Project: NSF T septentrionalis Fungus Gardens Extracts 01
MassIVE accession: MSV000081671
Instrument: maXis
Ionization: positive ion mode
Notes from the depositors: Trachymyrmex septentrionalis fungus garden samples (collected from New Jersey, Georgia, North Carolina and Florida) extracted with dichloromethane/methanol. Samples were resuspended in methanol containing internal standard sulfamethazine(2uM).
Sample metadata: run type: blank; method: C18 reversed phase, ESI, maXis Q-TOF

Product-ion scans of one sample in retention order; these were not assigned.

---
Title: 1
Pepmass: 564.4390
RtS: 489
mzs: [184.063, 200.154, 208.074, 211.134, 284.280, 306.764, 310.313, 311.292, 328.149, 350.281, 374.086, 386.973, 460.350, 475.257, 481.052, 517.258, 521.290, 531.348, 561.310, 561.354, 564.437]
intensities: [746, 1385, 2068, 2068, 704, 1279, 1663, 1748, 1088, 810, 1791, 1813, 1024, 895, 1493, 1770, 1066, 981, 1471, 1066, 10000]

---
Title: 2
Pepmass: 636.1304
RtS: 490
mzs: [217.079, 225.045, 227.042, 249.101, 286.020, 295.134, 299.072, 301.055, 318.073, 325.184, 355.071, 357.064, 358.079, 364.348, 369.993, 373.064, 385.080, 407.306, 435.913, 450.889, 507.345, 522.157, 535.478, 540.955, 577.165, 633.883, 636.131]
intensities: [1002, 474, 798, 1096, 974, 866, 1191, 785, 853, 731, 1069, 948, 961, 880, 677, 541, 731, 609, 1286, 974, 744, 785, 866, 826, 379, 649, 10000]

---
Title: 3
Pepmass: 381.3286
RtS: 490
mzs: [174.135, 187.069, 221.129, 232.075, 233.098, 260.995, 301.689, 327.012, 329.150, 363.319, 365.313, 377.175, 379.216, 381.328]
intensities: [1284, 1753, 1129, 1702, 2568, 1094, 2448, 1459, 798, 2812, 1007, 1146, 1024, 10000]

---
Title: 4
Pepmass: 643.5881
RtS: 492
mzs: [203.097, 207.094, 221.102, 269.232, 276.959, 312.024, 359.273, 374.299, 389.292, 391.304, 391.432, 392.311, 393.308, 398.981, 407.300, 408.302, 436.941, 523.451, 582.334, 643.592]
intensities: [447, 540, 453, 420, 486, 453, 425, 431, 1364, 10000, 633, 4490, 1299, 469, 829, 780, 442, 409, 715, 1124]

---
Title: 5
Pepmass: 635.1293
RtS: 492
mzs: [175.984, 205.081, 227.037, 228.026, 254.136, 279.825, 281.049, 282.043, 284.037, 285.003, 299.062, 301.056, 301.090, 302.057, 303.054, 333.263, 341.206, 356.063, 357.062, 359.028, 375.076, 378.299, 416.961, 439.870, 458.324, 464.244, 509.171, 518.999, 519.265, 521.400, 534.064, 593.199, 632.611, 633.013, 633.163, 635.129]
intensities: [554, 709, 2013, 530, 693, 562, 880, 717, 880, 1108, 562, 473, 897, 530, 750, 497, 636, 1279, 872, 1190, 554, 457, 464, 481, 481, 660, 587, 562, 538, 546, 627, 489, 554, 473, 546, 10000]

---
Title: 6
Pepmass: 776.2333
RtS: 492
mzs: [221.188, 225.059, 299.062, 301.173, 320.279, 341.012, 355.070, 359.028, 430.087, 431.091, 461.219, 465.296, 475.676, 508.096, 523.496, 563.403, 564.732, 565.115, 607.162, 608.992, 633.359, 693.993, 694.986, 759.258]
intensities: [684, 591, 1686, 547, 634, 1182, 2208, 1250, 423, 410, 460, 442, 721, 585, 460, 659, 410, 616, 622, 479, 572, 10000, 1274, 547]

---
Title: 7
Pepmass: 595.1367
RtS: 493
mzs: [213.011, 223.063, 224.063, 225.044, 226.040, 227.037, 228.018, 237.089, 238.218, 243.201, 245.030, 249.990, 263.087, 266.996, 281.055, 283.030, 285.007, 299.062, 300.066, 301.048, 304.024, 342.260, 355.070, 356.074, 357.064, 359.021, 374.078, 477.356, 485.435, 491.235, 519.272, 519.888, 526.801, 549.032, 568.030, 593.459]
intensities: [814, 1786, 923, 1847, 1884, 814, 814, 911, 948, 984, 826, 1154, 1580, 960, 4326, 911, 1920, 10000, 1324, 2515, 1179, 717, 3318, 1531, 1057, 1227, 899, 1288, 1482, 1008, 1227, 875, 972, 839, 1033, 729]

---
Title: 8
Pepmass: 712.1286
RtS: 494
mzs: [214.109, 223.066, 225.094, 227.045, 228.044, 234.873, 253.148, 254.820, 285.010, 341.039, 350.190, 355.070, 358.074, 359.030, 360.045, 361.025, 369.287, 375.959, 385.221, 402.982, 413.271, 416.039, 417.026, 418.038, 419.042, 432.113, 434.043, 549.020, 551.501, 667.223, 673.534, 692.533, 694.093, 695.114, 709.548, 712.127]
intensities: [871, 670, 663, 670, 760, 477, 603, 603, 574, 469, 805, 722, 990, 738, 499, 589, 477, 514, 529, 738, 521, 708, 760, 484, 514, 469, 633, 544, 469, 484, 506, 559, 499, 864, 1140, 10000]

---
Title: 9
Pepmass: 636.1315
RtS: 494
mzs: [225.048, 226.045, 270.243, 270.284, 270.968, 286.248, 287.003, 288.005, 299.060, 302.053, 313.276, 325.201, 326.771, 355.068, 356.074, 357.076, 358.073, 359.018, 359.249, 360.051, 368.260, 368.906, 391.284, 414.183, 429.208, 431.089, 433.087, 466.117, 480.363, 485.209, 495.355, 602.035, 617.109, 633.519, 633.888, 636.134]
intensities: [1099, 803, 465, 439, 549, 507, 651, 575, 1091, 532, 499, 439, 710, 507, 2485, 1192, 659, 456, 600, 575, 592, 465, 600, 558, 541, 439, 930, 473, 676, 744, 482, 693, 676, 558, 448, 10000]

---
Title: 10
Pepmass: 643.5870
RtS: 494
mzs: [180.095, 217.198, 376.295, 391.304, 392.307, 393.305, 407.306, 408.295, 467.947, 479.292, 507.273, 597.209, 643.584]
intensities: [478, 410, 420, 10000, 2175, 761, 1249, 410, 488, 502, 420, 444, 1234]

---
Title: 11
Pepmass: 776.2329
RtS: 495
mzs: [207.032, 223.064, 225.043, 256.816, 268.997, 281.051, 287.009, 299.062, 300.081, 343.222, 355.075, 356.059, 359.029, 360.029, 395.049, 412.919, 415.033, 418.989, 429.090, 430.348, 443.225, 487.074, 516.977, 547.442, 561.973, 568.261, 571.486, 579.607, 601.359, 605.400, 664.545, 693.994, 694.996, 695.037, 697.793, 737.038]
intensities: [542, 1112, 605, 429, 626, 1647, 640, 1626, 507, 429, 1696, 1049, 1555, 1154, 682, 802, 682, 464, 2153, 507, 535, 479, 429, 521, 1351, 908, 479, 577, 634, 464, 479, 10000, 640, 464, 535, 507]

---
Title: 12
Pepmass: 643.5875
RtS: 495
mzs: [203.150, 285.935, 299.711, 345.259, 351.771, 364.213, 367.190, 375.186, 387.079, 389.323, 391.310, 392.307, 393.321, 407.305, 408.296, 409.302, 427.219, 435.321, 452.082, 475.393, 527.339, 583.269, 588.429, 641.492, 643.595]
intensities: [512, 665, 548, 746, 548, 680, 490, 709, 548, 534, 10000, 3618, 899, 1191, 1316, 797, 548, 534, 643, 417, 534, 541, 724, 409, 1331]

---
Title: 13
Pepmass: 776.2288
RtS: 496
mzs: [190.850, 204.065, 205.018, 221.105, 223.053, 225.071, 239.095, 261.140, 275.114, 281.047, 286.004, 287.004, 297.095, 299.055, 301.074, 303.016, 341.014, 349.001, 355.068, 356.069, 358.064, 359.025, 360.020, 371.096, 389.307, 429.085, 485.028, 509.454, 524.483, 575.025, 589.488, 655.947, 691.051, 693.987, 694.984, 774.084]
intensities: [658, 748, 748, 667, 991, 793, 955, 667, 658, 1225, 703, 784, 694, 1126, 630, 1063, 658, 1162, 3379, 1504, 658, 2622, 865, 1279, 694, 1532, 622, 721, 757, 685, 649, 649, 802, 10000, 1838, 928]

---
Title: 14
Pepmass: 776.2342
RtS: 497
mzs: [227.025, 229.155, 237.222, 268.993, 282.056, 294.926, 297.084, 299.055, 300.063, 301.053, 341.016, 355.072, 356.069, 359.026, 360.022, 361.027, 371.108, 373.251, 414.268, 446.127, 451.226, 459.217, 463.302, 505.099, 511.193, 579.985, 688.546, 693.927, 693.993, 694.989, 695.169, 721.415, 736.357, 773.084, 773.456, 773.561]
intensities: [826, 872, 1047, 1523, 988, 814, 767, 1942, 3257, 790, 1151, 6255, 2976, 3406, 709, 1523, 1860, 977, 826, 872, 721, 1047, 872, 1000, 767, 895, 732, 1151, 10000, 2815, 1011, 767, 790, 1639, 803, 849]

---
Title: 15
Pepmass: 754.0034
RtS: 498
mzs: [333.275, 354.076, 430.678, 433.291, 539.920, 579.947, 711.955, 712.957, 713.949, 714.956]
intensities: [439, 476, 407, 467, 485, 531, 10000, 1409, 3418, 462]

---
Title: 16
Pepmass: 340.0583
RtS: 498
mzs: [192.990, 193.194, 197.045, 208.131, 225.118, 226.055, 227.145, 233.149, 249.255, 271.117, 340.061]
intensities: [559, 552, 1689, 482, 342, 1285, 573, 419, 524, 503, 10000]

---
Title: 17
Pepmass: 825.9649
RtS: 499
mzs: [211.130, 223.127, 262.223, 299.968, 331.087, 349.249, 353.265, 360.020, 431.985, 439.175, 443.751, 469.228, 483.173, 523.377, 542.177, 550.172, 552.441, 554.032, 574.712, 575.492, 575.535, 577.515, 631.374, 693.930, 693.977, 724.745, 783.914, 789.997, 790.439, 821.500, 822.010, 822.992, 823.464, 823.518, 824.347, 825.966]
intensities: [361, 241, 370, 378, 216, 415, 291, 228, 295, 216, 191, 257, 266, 316, 278, 411, 411, 349, 311, 220, 324, 195, 249, 320, 208, 216, 556, 183, 341, 253, 1217, 299, 216, 191, 220, 10000]

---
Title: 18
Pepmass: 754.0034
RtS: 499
mzs: [711.957, 712.958, 713.953, 714.946]
intensities: [10000, 2192, 4333, 528]

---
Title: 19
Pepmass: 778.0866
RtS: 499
mzs: [184.081, 202.057, 223.066, 225.042, 281.051, 285.016, 297.084, 299.065, 355.068, 356.072, 356.108, 357.068, 358.056, 373.072, 396.934, 451.223, 467.377, 500.227, 616.488, 693.998, 694.178, 694.987, 704.446, 774.714]
intensities: [587, 409, 973, 455, 696, 616, 599, 760, 1912, 1111, 547, 1077, 535, 403, 461, 426, 685, 472, 478, 10000, 518, 1065, 409, 414]

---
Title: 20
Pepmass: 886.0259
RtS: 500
mzs: [177.015, 234.913, 241.147, 257.156, 268.775, 299.144, 308.319, 311.286, 320.876, 332.132, 351.246, 375.213, 398.769, 403.008, 413.269, 417.294, 454.934, 532.144, 552.858, 566.176, 588.154, 593.416, 632.094, 636.971, 649.026, 695.266, 711.998, 715.242, 720.459, 747.794, 771.082, 843.976, 884.478]
intensities: [876, 570, 803, 687, 676, 1235, 612, 750, 412, 697, 718, 602, 792, 517, 866, 464, 549, 1141, 507, 992, 591, 781, 443, 823, 1046, 486, 560, 750, 739, 570, 602, 10000, 908]

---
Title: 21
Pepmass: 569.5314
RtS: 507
mzs: [181.026, 223.087, 252.965, 275.241, 275.955, 279.857, 282.274, 296.913, 299.243, 301.246, 304.173, 313.293, 314.297, 317.250, 318.251, 318.795, 331.207, 331.297, 331.392, 337.093, 359.302, 363.122, 369.826, 387.353, 415.073, 431.259, 433.949, 463.199, 482.993, 532.352, 551.437, 551.516, 554.520, 567.304, 567.370, 569.534]
intensities: [657, 381, 580, 503, 309, 359, 171, 199, 226, 149, 232, 547, 503, 1917, 392, 260, 530, 458, 569, 381, 514, 414, 337, 431, 381, 447, 315, 182, 304, 287, 309, 1071, 508, 144, 171, 10000]

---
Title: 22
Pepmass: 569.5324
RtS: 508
mzs: [216.968, 219.061, 230.077, 266.198, 269.971, 295.190, 300.266, 311.276, 311.328, 313.304, 315.281, 317.250, 318.254, 319.258, 331.210, 341.213, 347.252, 373.190, 390.215, 421.494, 429.279, 479.348, 484.068, 511.025, 512.992, 533.326, 541.193, 549.118, 551.527, 566.358, 566.986, 567.287, 567.374, 567.451, 567.513, 569.530]
intensities: [335, 307, 237, 307, 180, 213, 221, 184, 188, 319, 331, 969, 1047, 225, 953, 258, 229, 254, 274, 327, 241, 429, 254, 196, 237, 237, 217, 245, 953, 262, 417, 368, 262, 258, 335, 10000]

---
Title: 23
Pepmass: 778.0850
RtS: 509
mzs: [225.066, 250.172, 325.282, 355.080, 356.071, 359.035, 376.390, 419.013, 430.089, 433.100, 489.058, 524.350, 693.990, 694.989, 695.996]
intensities: [423, 497, 437, 1210, 557, 400, 400, 414, 442, 400, 405, 400, 10000, 1477, 533]

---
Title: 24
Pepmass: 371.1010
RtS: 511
mzs: [225.041, 267.001, 268.000, 268.979, 281.049, 282.048, 283.026, 285.009, 286.009, 287.003, 299.061, 300.063, 303.019, 355.075]
intensities: [471, 4744, 1292, 4314, 1842, 410, 758, 10000, 2203, 1598, 4199, 1097, 2244, 484]

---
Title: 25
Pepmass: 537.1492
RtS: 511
mzs: [207.030, 223.064, 225.042, 226.044, 227.022, 267.000, 267.997, 268.987, 281.052, 282.051, 285.009, 286.008, 287.008, 297.082, 299.060, 300.063, 301.061, 303.019, 304.022, 355.069, 356.071, 357.068, 358.068, 359.028, 373.080]
intensities: [1483, 4482, 6201, 554, 1272, 3899, 900, 1317, 2244, 778, 6895, 1561, 1473, 466, 8062, 2373, 1102, 1404, 730, 10000, 3530, 1637, 642, 875, 1390]

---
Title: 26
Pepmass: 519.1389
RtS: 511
mzs: [223.067, 225.041, 265.023, 266.997, 267.997, 281.052, 282.058, 283.026, 283.051, 284.035, 285.026, 299.061, 300.061, 301.054, 302.060, 309.022, 324.991, 326.974, 328.961, 329.249, 344.974, 345.974, 351.288, 352.273, 359.024, 360.022, 361.025, 362.990, 377.310, 397.791, 399.002, 415.043, 417.029, 517.170, 517.439]
intensities: [954, 2222, 1348, 554, 488, 4976, 1326, 1209, 1646, 677, 765, 10000, 2798, 1392, 845, 481, 619, 2185, 619, 444, 4072, 998, 692, 546, 1172, 568, 750, 452, 481, 714, 619, 699, 466, 408, 583]

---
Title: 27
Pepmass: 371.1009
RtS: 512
mzs: [225.041, 250.967, 265.019, 266.998, 268.002, 268.979, 269.977, 270.971, 281.053, 283.033, 285.009, 286.008, 287.005, 299.064, 300.060, 301.059, 303.019]
intensities: [408, 707, 793, 4553, 512, 3503, 651, 1006, 1982, 967, 10000, 2230, 1182, 5249, 756, 765, 2223]

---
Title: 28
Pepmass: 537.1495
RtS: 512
mzs: [207.034, 223.063, 224.066, 225.043, 226.043, 227.020, 227.040, 267.001, 267.999, 268.987, 270.975, 281.051, 282.050, 283.041, 284.038, 285.009, 286.009, 287.007, 299.063, 300.062, 301.060, 303.019, 304.017, 341.023, 344.979, 355.070, 356.069, 357.069, 358.068, 359.025, 371.104, 373.077]
intensities: [1031, 4585, 687, 3975, 1195, 751, 660, 3096, 634, 1016, 425, 2029, 504, 700, 423, 10000, 2307, 1143, 7642, 1768, 1250, 1339, 467, 509, 447, 9868, 2101, 1453, 415, 886, 641, 667]

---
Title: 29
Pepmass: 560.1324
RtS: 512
mzs: [209.027, 223.064, 224.060, 225.056, 226.054, 227.040, 228.039, 266.999, 268.996, 269.997, 270.972, 281.059, 283.053, 284.044, 285.008, 285.038, 286.007, 287.007, 288.006, 289.005, 299.071, 300.060, 301.060, 302.059, 303.058, 304.021, 305.020, 356.068, 357.071, 358.068, 359.070, 360.064, 373.096, 376.085, 377.079, 560.132]
intensities: [239, 1105, 589, 1213, 632, 1066, 638, 332, 901, 348, 350, 217, 386, 277, 396, 281, 958, 1392, 691, 650, 503, 527, 2029, 803, 523, 306, 339, 698, 1886, 1729, 1086, 299, 229, 263, 345, 10000]

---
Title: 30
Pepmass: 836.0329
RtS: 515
mzs: [231.202, 251.184, 298.130, 337.104, 341.089, 344.963, 351.214, 355.068, 363.170, 371.165, 375.296, 398.039, 449.360, 488.800, 515.374, 528.296, 529.382, 554.985, 556.164, 563.518, 590.022, 596.389, 603.545, 628.270, 662.341, 669.283, 693.127, 709.440, 743.471, 808.001, 809.009, 825.576, 832.539, 832.668, 833.568, 836.030]
intensities: [1109, 1109, 2218, 1382, 1089, 1226, 1304, 1595, 1206, 1168, 1070, 1129, 1168, 1713, 1050, 992, 1031, 1284, 1401, 1012, 1089, 1070, 1459, 1070, 2159, 1148, 1070, 1635, 1343, 6904, 992, 992, 1382, 1343, 1089, 10000]

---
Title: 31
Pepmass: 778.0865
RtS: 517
mzs: [223.067, 225.039, 268.977, 341.008, 355.072, 357.054, 360.031, 400.984, 415.032, 561.970, 693.991, 694.992]
intensities: [634, 521, 786, 416, 995, 818, 576, 1042, 1187, 554, 10000, 1470]

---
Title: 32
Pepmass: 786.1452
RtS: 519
mzs: [193.196, 198.051, 208.001, 208.030, 265.015, 281.043, 285.027, 297.087, 301.066, 306.208, 334.030, 342.017, 343.015, 356.071, 357.063, 359.028, 359.056, 363.025, 417.039, 419.025, 420.996, 478.987, 538.944, 540.947, 550.607, 574.396, 629.481, 631.414, 690.591, 694.438, 726.010, 747.938, 769.143, 783.177, 783.512, 786.149]
intensities: [503, 601, 601, 552, 442, 595, 515, 614, 938, 490, 423, 417, 699, 871, 840, 668, 889, 423, 1784, 773, 595, 478, 503, 417, 478, 411, 405, 521, 472, 448, 656, 1367, 448, 571, 515, 10000]

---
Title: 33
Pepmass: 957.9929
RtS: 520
mzs: [403.456, 407.252, 411.273, 451.239, 462.879, 465.320, 475.010, 515.215, 559.181, 571.330, 600.068, 600.766, 602.330, 613.414, 667.244, 670.946, 673.538, 691.029, 698.052, 721.382, 744.510, 778.567, 787.142, 842.408, 848.535, 880.996, 902.718, 903.038, 911.400, 915.926, 937.874, 938.879, 939.804, 955.593, 955.849, 957.994]
intensities: [491, 625, 960, 792, 815, 1261, 525, 848, 804, 603, 927, 670, 614, 580, 580, 614, 692, 625, 580, 848, 870, 748, 681, 502, 446, 692, 625, 603, 759, 569, 1149, 1652, 648, 636, 614, 10000]

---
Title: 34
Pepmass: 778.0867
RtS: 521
mzs: [223.069, 283.048, 285.012, 317.937, 341.052, 343.999, 355.070, 357.049, 359.030, 371.095, 400.981, 415.038, 418.995, 489.056, 490.054, 561.967, 563.514, 619.473, 693.992, 694.993, 695.972]
intensities: [428, 450, 468, 562, 414, 811, 1132, 780, 1168, 486, 504, 1288, 713, 472, 419, 624, 419, 521, 10000, 1444, 441]

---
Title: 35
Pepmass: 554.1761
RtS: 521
mzs: [207.030, 209.013, 210.906, 223.064, 224.067, 225.040, 228.018, 238.963, 245.075, 264.968, 266.995, 281.051, 285.009, 286.001, 299.055, 300.068, 301.058, 303.011, 323.174, 325.172, 341.006, 353.076, 355.068, 356.073, 357.070, 359.022, 360.036, 360.197, 373.254, 424.948, 449.127, 550.625, 551.261, 551.638, 552.270, 552.629]
intensities: [2343, 1345, 980, 4785, 2426, 4966, 964, 1013, 1047, 1993, 1378, 1860, 10000, 897, 6875, 1644, 1013, 897, 1262, 1561, 980, 1179, 8589, 3738, 4966, 1462, 880, 1262, 797, 1295, 964, 997, 914, 3455, 897, 997]

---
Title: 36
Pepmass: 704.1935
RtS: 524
mzs: [209.013, 223.064, 224.066, 225.044, 226.049, 266.993, 281.054, 285.011, 297.079, 298.081, 299.063, 300.062, 301.065, 341.018, 342.011, 355.070, 356.068, 357.070, 359.028, 360.030, 361.022, 371.096, 373.087, 416.037, 429.088, 430.091, 431.081, 670.596]
intensities: [532, 5957, 592, 2086, 730, 474, 1493, 1650, 844, 595, 4390, 1981, 675, 797, 477, 10000, 3130, 2827, 3572, 686, 807, 793, 739, 482, 2908, 595, 639, 422]

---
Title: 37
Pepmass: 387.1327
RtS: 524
mzs: [207.035, 225.044, 227.043, 227.179, 241.073, 256.071, 265.020, 266.999, 268.006, 281.051, 282.051, 283.032, 299.063, 300.056, 301.058, 315.052, 341.166, 384.344]
intensities: [757, 1158, 674, 401, 643, 492, 1544, 878, 803, 5215, 485, 2681, 10000, 2460, 2157, 659, 591, 401]

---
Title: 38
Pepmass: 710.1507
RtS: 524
mzs: [192.979, 223.062, 225.042, 226.056, 228.031, 256.972, 281.050, 283.042, 286.012, 286.998, 299.062, 300.059, 301.060, 303.056, 313.289, 332.311, 341.022, 343.012, 355.068, 356.062, 357.069, 358.072, 359.794, 360.029, 361.023, 369.269, 404.237, 431.081, 432.090, 434.098, 514.414, 576.392, 590.515, 707.155, 708.159, 710.148]
intensities: [373, 423, 531, 514, 344, 440, 336, 328, 440, 382, 585, 950, 1161, 1191, 697, 647, 390, 411, 348, 514, 1498, 1440, 423, 328, 676, 407, 369, 556, 485, 407, 436, 332, 394, 361, 361, 10000]

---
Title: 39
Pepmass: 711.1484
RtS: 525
mzs: [226.041, 252.991, 285.012, 302.057, 331.296, 333.139, 361.022, 375.096, 625.336, 709.148, 711.148]
intensities: [652, 534, 429, 401, 935, 474, 490, 571, 474, 10000, 4392]

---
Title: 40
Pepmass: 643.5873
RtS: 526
mzs: [374.304, 389.303, 391.307, 392.309, 393.302, 407.302, 643.587]
intensities: [519, 1212, 10000, 3213, 856, 1469, 2227]
